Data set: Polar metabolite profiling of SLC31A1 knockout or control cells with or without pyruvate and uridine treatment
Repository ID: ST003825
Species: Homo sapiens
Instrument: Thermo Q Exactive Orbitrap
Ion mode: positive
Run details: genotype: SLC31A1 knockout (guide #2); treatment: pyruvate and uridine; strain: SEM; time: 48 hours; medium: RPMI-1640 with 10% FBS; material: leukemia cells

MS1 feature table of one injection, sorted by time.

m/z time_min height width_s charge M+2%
355.004 4.01 3.9e4 15 - -
143.154 4.03 3.4e4 16 - -
704.571 4.03 3.0e4 18 - -
174.076 4.06 2.9e5 50 1 -
157.049 4.06 6.0e4 30 - -
198.185 4.06 3.4e4 15 - -
193.061 4.06 2.9e4 33 - -
256.966 4.08 6.9e4 19 - -
217.082 4.08 4.0e4 28 - -
413.777 4.08 3.7e4 15 - -
294.226 4.08 3.5e4 50 - -
100.076 4.08 3.1e4 21 - -
168.089 4.11 3.8e4 65 - -
80.049 4.11 3.2e4 10 - -
187.071 4.11 2.9e4 35 - -
137.059 4.13 5.4e4 19 - -
327.118 4.13 4.2e4 75 - -
237.087 4.13 3.2e4 19 - -
164.082 4.13 3.0e4 10 - -
257.054 4.16 3.6e4 12 - -
241.082 4.16 3.4e4 44 - -
124.087 4.18 2.7e5 12 - -
286.091 4.18 1.9e5 30 - -
414.028 4.18 7.0e4 30 - -
262.201 4.18 4.5e4 21 - -
200.164 4.18 4.4e4 89 - -
216.106 4.18 3.7e4 27 - -
400.253 4.18 3.0e4 13 - -
210.133 4.21 1.0e5 25 - -
413.782 4.21 5.6e4 7 - -
332.148 4.21 5.4e4 38 - -
403.004 4.21 5.0e4 24 - -
306.081 4.21 4.4e4 33 - -
246.097 4.21 4.1e4 52 - -
148.087 4.21 3.9e4 52 - -
774.592 4.21 3.5e4 28 - -
209.153 4.21 3.4e4 22 - -
347.107 4.21 3.2e4 22 - -
394.287 4.21 3.1e4 27 - -
112.039 4.23 1.2e5 25 - -
796.614 4.23 3.2e4 25 - -
128.034 4.28 6.7e4 24 - -
184.108 4.28 5.9e4 34 - -
252.098 4.28 3.9e4 31 - -
227.212 4.28 3.1e4 22 - -
218.138 4.31 1.1e5 27 - -
442.036 4.31 8.2e4 33 - -
414.232 4.31 7.4e4 10 - -
301.102 4.31 6.3e4 58 - -
413.787 4.31 5.6e4 24 - -
536.166 4.31 4.5e4 9 - -
256.969 4.31 4.2e4 13 - -
90.547 4.31 3.3e4 36 - -
365.090 4.31 3.0e4 13 - -
285.108 4.31 2.9e4 15 - -
380.963 4.33 4.9e4 25 - -
256.081 4.33 4.1e4 24 - -
784.576 4.33 3.9e4 28 - -
281.099 4.33 3.8e4 16 - -
338.341 4.33 3.4e4 46 - -
240.142 4.33 3.2e4 30 - -
115.086 4.35 4.2e4 9 - -
814.625 4.35 3.7e4 28 - -
256.965 4.35 3.2e4 16 - -
759.563 4.35 3.2e4 36 - -
384.294 4.35 3.0e4 34 - -
277.200 4.38 3.8e4 38 - -
210.043 4.40 6.2e4 41 - -
245.077 4.40 4.5e4 15 - -
264.078 4.40 3.1e4 39 - -
184.060 4.43 1.0e5 28 - -
180.065 4.43 4.3e4 71 - -
126.074 4.43 3.5e4 43 - -
198.185 4.43 3.1e4 30 - -
576.003 4.45 4.3e4 37 - -
169.133 4.45 3.2e4 86 - -
113.034 4.48 4.7e4 28 - -
432.278 4.48 3.7e4 37 - -
174.057 4.48 3.6e4 30 - -
330.117 4.48 3.5e4 30 - -
212.103 4.50 1.5e5 22 - -
187.180 4.53 1.6e5 18 1 -
237.087 4.53 3.5e4 33 - -
154.044 4.53 2.9e4 27 - -
149.064 4.55 1.0e5 79 - -
230.113 4.55 8.8e4 22 - -
315.174 4.55 3.3e4 47 - -
158.117 4.58 1.7e5 30 - -
476.305 4.58 3.3e4 12 - -
146.117 4.60 7.8e4 25 - -
193.143 4.60 3.6e4 112 - -
242.158 4.60 3.1e4 10 - -
89.996 4.65 3.5e5 9 - -
222.097 4.65 2.1e5 7 - -
312.114 4.65 3.3e4 16 - -
217.070 4.68 6.3e4 95 - -
229.154 4.68 4.0e4 40 - -
192.138 4.68 3.4e4 41 - -
388.252 4.70 5.8e4 47 - -
154.097 4.70 3.5e4 19 - -
136.112 4.70 3.1e4 36 - -
166.093 4.70 3.1e4 7 - -
157.049 4.70 2.9e4 7 - -
187.108 4.73 9.0e4 38 - -
262.092 4.73 7.8e4 30 - -
417.996 4.73 6.5e4 44 - -
207.113 4.73 5.4e4 24 - -
190.086 4.73 3.8e4 34 - -
178.118 4.73 3.2e4 25 - -
207.124 4.73 3.1e4 83 - -
174.107 4.73 2.9e4 18 - -
88.075 4.75 4.2e5 6 - -
168.065 4.75 2.5e5 41 - -
176.121 4.75 5.1e4 16 - -
158.090 4.75 4.8e4 31 - -
111.081 4.77 9.8e4 27 - -
103.054 4.77 6.8e4 13 - -
131.049 4.77 5.2e4 25 - -
103.039 4.77 4.8e4 25 - -
222.122 4.77 2.9e4 41 - -
128.101 4.80 2.8e5 28 - -
118.065 4.80 1.0e5 25 - -
140.079 4.80 5.5e4 30 - -
205.071 4.80 3.8e4 25 - -
414.041 4.82 9.3e4 76 - -
217.140 4.82 8.5e4 25 - -
175.116 4.82 4.2e4 24 - -
129.109 4.82 3.0e4 13 - -
234.148 4.82 2.9e4 34 - -
396.977 4.85 6.2e4 49 - -
173.038 4.85 4.8e4 10 - -
199.116 4.85 4.4e4 31 - -
843.939 4.85 4.1e4 18 - -
214.032 4.85 3.3e4 25 - -
144.175 4.85 3.3e4 21 - -
90.108 4.87 2.1e5 62 - -
89.995 4.87 2.0e5 12 - -
90.218 4.87 6.1e4 47 - -
152.107 4.87 5.2e4 28 - -
414.978 4.87 4.8e4 34 - -
176.105 4.87 4.4e4 18 - -
169.085 4.87 4.0e4 37 - -
90.219 4.87 3.6e4 43 - -
273.119 4.90 3.0e4 12 - -
221.113 4.95 1.7e5 10 - -
418.007 4.95 7.9e4 50 - -
240.086 4.95 6.1e4 96 - -
94.045 4.95 4.0e4 19 - -
414.033 4.97 2.4e5 64 1 -
337.030 4.97 2.2e5 64 - -
142.050 4.97 1.8e5 68 - -
202.107 4.97 1.6e5 84 - -
413.967 4.97 1.1e5 62 - -
367.004 4.97 7.6e4 10 - -
103.500 4.97 6.9e4 74 - -
169.069 4.97 3.5e4 28 - -
233.113 4.97 3.1e4 40 - -
810.034 5.00 7.5e4 41 - -
184.097 5.00 6.0e4 101 - -
350.985 5.00 3.8e4 49 - -
415.971 5.00 3.2e4 13 - -
85.028 5.00 3.0e4 37 - -
413.976 5.05 3.6e5 70 - -
414.227 5.05 8.8e4 58 - -
403.303 5.05 3.0e4 16 - -
179.081 5.07 7.0e4 43 - -
413.959 5.07 6.1e4 34 - -
398.975 5.07 5.3e4 28 - -
245.095 5.07 4.5e4 83 - -
413.773 5.07 4.4e4 25 - -
315.174 5.07 3.5e4 16 - -
86.096 5.12 2.2e5 6 - -
403.004 5.12 7.0e4 22 - -
91.054 5.12 3.7e4 53 - -
275.076 5.14 2.3e5 22 - -
103.955 5.14 4.3e4 47 - -
286.055 5.14 4.2e4 34 - -
270.103 5.14 4.2e4 64 - -
288.071 5.14 3.3e4 31 - -
871.935 5.14 3.2e4 96 - -
198.087 5.17 1.4e5 27 - -
309.126 5.17 1.2e5 19 1 -
304.065 5.17 8.4e4 39 - -
124.021 5.17 6.1e4 34 - -
241.082 5.17 3.8e4 21 - -
336.023 5.17 3.5e4 13 - -
338.034 5.17 3.3e4 44 - -
454.054 5.19 1.5e5 22 - -
697.015 5.19 1.2e5 25 - -
271.038 5.19 1.2e5 25 - -
229.082 5.19 1.1e5 46 - -
242.066 5.19 7.8e4 33 - -
205.090 5.19 5.7e4 77 - -
417.102 5.19 5.1e4 27 - -
134.081 5.19 5.0e4 36 - -
140.071 5.19 4.5e4 30 - -
355.064 5.19 4.0e4 27 - -
108.044 5.19 4.0e4 74 - -
124.087 5.22 2.4e5 38 1 -
544.033 5.22 1.5e5 74 1 -
169.061 5.22 6.9e4 58 - -
526.022 5.22 4.0e4 25 - -
200.176 5.22 3.7e4 15 - -
141.139 5.22 3.5e4 21 - -
438.059 5.24 4.2e5 31 1 -
148.097 5.24 1.4e5 19 - -
285.071 5.24 1.2e5 24 - -
144.102 5.24 1.2e5 25 - -
157.061 5.24 1.1e5 76 - -
414.028 5.24 1.0e5 10 - -
129.066 5.24 9.2e4 55 - -
140.107 5.24 6.8e4 39 - -
169.973 5.24 5.0e4 46 - -
413.081 5.24 4.8e4 30 - -
319.019 5.24 4.7e4 56 - -
209.059 5.24 4.1e4 36 - -
157.097 5.24 3.9e4 33 - -
227.139 5.24 3.9e4 43 - -
159.113 5.24 3.3e4 25 - -
259.045 5.24 3.1e4 18 - -
302.052 5.27 2.7e5 28 1 -
416.100 5.27 1.9e5 24 - -
274.092 5.27 5.0e4 59 - -
698.018 5.27 4.2e4 22 - -
378.074 5.27 3.9e4 41 - -
90.547 5.27 3.3e4 44 - -
199.071 5.27 3.0e4 7 - -
170.045 5.29 3.6e4 36 - -
206.102 5.32 1.9e5 30 - -
124.087 5.34 2.6e5 6 - -
163.071 5.34 2.5e5 24 - -
139.124 5.34 8.3e4 9 - -
132.096 5.34 6.7e4 18 - -
192.066 5.34 6.4e4 16 - -
317.097 5.34 3.8e4 19 - -
535.092 5.34 3.7e4 9 - -
136.076 5.34 3.6e4 52 - -
172.097 5.34 3.1e4 24 - -
681.476 5.34 3.1e4 43 - -
266.011 5.34 3.1e4 12 - -
132.106 5.37 6.1e4 21 - -
288.107 5.37 5.9e4 62 - -
358.123 5.37 5.6e4 43 - -
200.055 5.37 5.2e4 33 - -
145.061 5.37 5.0e4 28 - -
384.084 5.37 3.8e4 15 - -
375.090 5.37 3.4e4 41 - -
132.109 5.37 3.1e4 12 - -
312.115 5.37 3.0e4 34 - -
86.060 5.39 3.0e5 38 - -
164.055 5.39 1.5e5 27 - -
209.092 5.39 1.4e5 24 - -
303.044 5.39 1.1e5 30 - -
323.086 5.39 5.7e4 30 - -
261.060 5.39 5.2e4 31 - -
246.097 5.39 3.5e4 41 - -
493.120 5.39 3.1e4 28 - -
138.116 5.42 3.5e5 43 - -
215.066 5.42 1.6e5 104 - -
315.118 5.42 1.4e5 62 - -
491.982 5.42 1.3e5 53 - -
528.074 5.42 7.6e4 19 - -
174.057 5.42 7.4e4 30 - -
197.045 5.42 3.6e4 24 - -
199.108 5.42 3.4e4 30 - -
315.174 5.42 3.3e4 15 - -
258.061 5.42 3.2e4 33 - -
286.091 5.44 1.6e5 44 - -
459.069 5.44 1.1e5 40 - -
362.079 5.44 1.0e5 59 - -
188.055 5.44 8.1e4 47 - -
256.093 5.44 7.7e4 33 - -
560.043 5.44 6.1e4 43 - -
841.940 5.44 4.7e4 16 - -
140.126 5.44 4.3e4 44 - -
326.252 5.44 4.0e4 70 - -
188.129 5.44 3.5e4 28 - -
385.087 5.44 3.4e4 12 - -
328.102 5.44 3.3e4 10 - -
283.038 5.47 4.4e5 61 1 -
203.055 5.47 1.4e5 61 - -
313.102 5.47 9.6e4 36 - -
316.101 5.47 9.1e4 41 - -
132.098 5.47 7.5e4 13 - -
300.064 5.47 7.3e4 53 - -
314.134 5.47 4.1e4 47 - -
227.212 5.47 3.6e4 28 - -
132.066 5.49 2.1e5 19 - -
158.045 5.49 1.7e5 21 - -
182.067 5.49 6.0e4 22 - -
257.113 5.49 2.9e4 21 - -
173.056 5.51 2.2e5 37 - -
112.050 5.51 1.5e5 21 - -
361.123 5.51 1.4e5 43 - -
215.055 5.51 1.2e5 38 - -
285.107 5.51 8.5e4 38 - -
187.071 5.51 7.9e4 53 - -
205.118 5.51 4.9e4 40 - -
190.082 5.51 4.7e4 18 - -
277.091 5.51 4.6e4 34 - -
76.076 5.51 3.5e4 13 - -
146.060 5.51 3.2e4 30 - -
264.079 5.54 1.7e5 38 1 -
289.072 5.54 6.6e4 35 - -
157.049 5.54 5.6e4 56 - -
187.096 5.54 4.1e4 31 - -
250.988 5.54 3.7e4 50 - -
189.051 5.54 3.6e4 22 - -
142.123 5.54 3.0e4 7 - -
185.101 5.54 3.0e4 22 - -
158.117 5.59 4.0e5 41 1 -
217.118 5.59 1.2e5 46 - -
128.143 5.59 4.1e4 33 - -
205.126 5.61 3.3e5 24 - -
289.091 5.61 1.5e5 31 - -
130.086 5.61 1.1e5 30 - -
292.113 5.61 5.4e4 50 - -
186.089 5.61 5.2e4 31 - -
136.039 5.61 4.5e4 84 - -
272.124 5.61 4.2e4 49 - -
209.153 5.61 3.1e4 77 - -
536.165 5.61 3.1e4 18 - -
154.097 5.64 5.9e4 46 - -
201.051 5.64 4.5e4 22 - -
233.113 5.64 4.4e4 68 - -
164.067 5.64 4.0e4 47 - -
223.100 5.64 3.8e4 13 - -
329.086 5.64 3.8e4 49 - -
296.123 5.64 2.9e4 12 - -
203.082 5.66 5.0e4 46 - -
266.088 5.66 4.6e4 27 - -
227.055 5.66 3.4e4 13 - -
106.086 5.69 1.9e5 25 - -
127.073 5.69 8.2e4 22 - -
139.113 5.69 5.3e4 41 - -
296.096 5.69 4.8e4 61 - -
679.003 5.69 4.3e4 27 - -
234.133 5.69 4.3e4 16 - -
159.113 5.69 4.0e4 18 - -
162.076 5.71 1.9e5 49 - -
118.081 5.71 1.3e5 16 - -
232.154 5.71 9.9e4 34 - -
118.052 5.71 7.0e4 21 - -
259.092 5.71 5.3e4 41 - -
139.075 5.71 4.0e4 7 - -
185.044 5.71 3.5e4 24 - -
218.102 5.71 3.5e4 12 - -
261.108 5.71 3.1e4 15 - -
306.098 5.74 1.6e5 21 - -
206.066 5.74 1.0e5 69 - -
246.069 5.74 7.3e4 33 - -
119.083 5.74 6.3e4 21 - -
212.139 5.74 5.1e4 16 - -
162.055 5.74 4.3e4 55 - -
108.044 5.74 3.8e4 13 - -
200.165 5.74 3.7e4 93 - -
217.107 5.74 3.6e4 24 - -
90.547 5.74 3.3e4 12 - -
113.071 5.76 1.0e5 50 - -
180.145 5.76 7.0e4 46 - -
138.122 5.76 4.9e4 15 - -
311.178 5.76 4.2e4 155 - -
347.096 5.79 7.2e4 47 - -
312.118 5.79 4.5e4 53 - -
198.055 5.79 4.3e4 62 - -
195.113 5.79 3.0e4 10 - -
176.139 5.81 2.5e5 24 - -
130.061 5.81 1.4e5 52 - -
118.120 5.81 7.6e4 16 - -
120.061 5.81 7.3e4 19 - -
318.117 5.81 7.0e4 56 - -
110.060 5.81 5.9e4 32 - -
293.098 5.81 5.4e4 12 - -
91.107 5.81 5.3e4 40 - -
133.099 5.81 5.3e4 46 - -
830.900 5.81 5.0e4 138 - -
198.185 5.81 3.8e4 44 - -
123.080 5.81 3.6e4 52 - -
310.110 5.81 3.4e4 111 - -
131.081 5.83 2.7e5 46 - -
118.091 5.83 1.3e5 13 - -
275.069 5.83 1.0e5 19 - -
197.092 5.83 1.0e5 27 - -
173.128 5.83 9.0e4 25 - -
152.016 5.83 5.8e4 105 - -
141.123 5.83 4.6e4 34 - -
305.102 5.83 4.6e4 15 - -
80.049 5.83 3.6e4 70 - -
288.088 5.83 3.0e4 18 - -
216.134 5.83 2.9e4 6 - -
390.119 5.86 9.8e4 32 - -
101.060 5.86 6.7e4 84 - -
182.190 5.86 5.2e4 65 - -
132.061 5.86 4.6e4 43 - -
140.126 5.86 4.5e4 13 - -
240.142 5.86 4.4e4 107 - -
263.095 5.86 3.9e4 38 - -
218.066 5.86 3.6e4 28 - -
142.074 5.86 3.4e4 12 - -
569.170 5.86 3.0e4 10 - -
